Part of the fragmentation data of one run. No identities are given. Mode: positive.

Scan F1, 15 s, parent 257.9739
125.004(1000)
184.077(970)
104.112(543)
98.989(155)
86.101(145)
166.068(141)
143.018(38)
134.048(28)
133.064(26)
154.944(22)
126.008(21)

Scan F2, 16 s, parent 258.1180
125.004(1000)
184.077(596)
104.112(593)
86.102(287)
98.989(163)
166.067(70)
143.014(37)
71.079(33)
185.080(24)
105.115(23)

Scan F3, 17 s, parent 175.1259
70.071(1000)
130.102(202)
116.076(104)
113.075(77)
98.064(73)
175.124(61)
158.095(45)
72.087(35)
159.081(34)
71.075(30)
71.056(23)
112.089(23)
60.063(22)

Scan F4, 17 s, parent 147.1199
84.086(1000)
84.050(387)
87.050(128)
100.117(65)
85.091(54)
130.091(48)
67.062(26)

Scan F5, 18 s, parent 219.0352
147.018(1000)
129.008(706)
119.023(684)
101.014(589)
161.036(287)
131.022(252)
143.024(248)
137.035(205)
149.016(175)
113.013(146)
173.035(143)
162.997(137)
102.014(119)
121.022(103)
148.020(96)
189.042(91)
165.028(86)
84.086(86)

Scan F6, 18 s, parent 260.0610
129.007(1000)
147.020(824)
125.005(542)
184.078(360)
173.033(324)
84.087(323)
131.023(322)
190.994(275)
155.024(271)
101.014(270)
143.023(264)
161.035(252)
104.111(242)
119.023(227)
130.089(192)
159.019(174)
219.041(171)
142.040(170)

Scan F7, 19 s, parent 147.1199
84.086(1000)
84.049(270)
85.091(78)
87.049(58)
100.117(57)
67.059(31)
130.091(29)
102.058(21)
82.069(20)

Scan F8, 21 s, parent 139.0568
93.050(1000)
121.044(665)
137.050(496)
119.039(232)
110.039(229)
95.065(190)
139.054(92)
81.049(72)
94.052(72)
66.041(56)
82.045(39)
97.045(36)
111.042(34)
120.024(33)
105.009(30)
120.040(30)
122.046(27)
86.997(26)

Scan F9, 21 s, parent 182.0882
91.059(1000)
136.080(697)
119.053(624)
123.048(472)
95.054(398)
107.054(181)
105.048(125)
156.979(69)
92.062(60)
118.070(59)
109.069(58)
147.048(51)
174.990(49)
84.087(44)
131.023(44)
171.030(44)
137.081(43)
77.044(38)

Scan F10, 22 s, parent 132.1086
86.101(1000)
84.087(450)
84.049(111)
70.071(108)
85.091(96)
132.105(91)
87.104(75)
82.060(73)
69.076(54)
90.060(54)

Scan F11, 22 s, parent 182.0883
91.059(1000)
136.080(717)
119.053(646)
123.048(595)
95.054(495)
107.054(201)
105.049(114)
147.048(79)
118.070(79)
92.062(63)
156.980(58)
153.020(49)
103.060(48)
120.058(39)
174.989(39)
131.023(38)
77.043(34)
104.111(33)

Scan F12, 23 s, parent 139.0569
93.049(1000)
121.044(584)
137.049(518)
110.039(286)
119.040(281)
95.065(145)
139.055(130)
94.048(106)
120.040(69)
82.045(65)
66.039(62)
111.040(52)
81.050(47)
92.030(43)
105.008(38)
98.981(36)
84.085(29)
97.043(27)

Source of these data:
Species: Mus musculus
Mass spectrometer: impact
Sample: time: day 24 post-infection; method: LC-MS C18 positive ESI, maXis Impact; material: feces; treatment: uninfected control; extract: 50% methanol; latitude and longitude as deposited: 32.84 N, 117.26 W; health: healthy; infection phase: post
Tags: Chagas, fecal, Trypanosoma cruzi
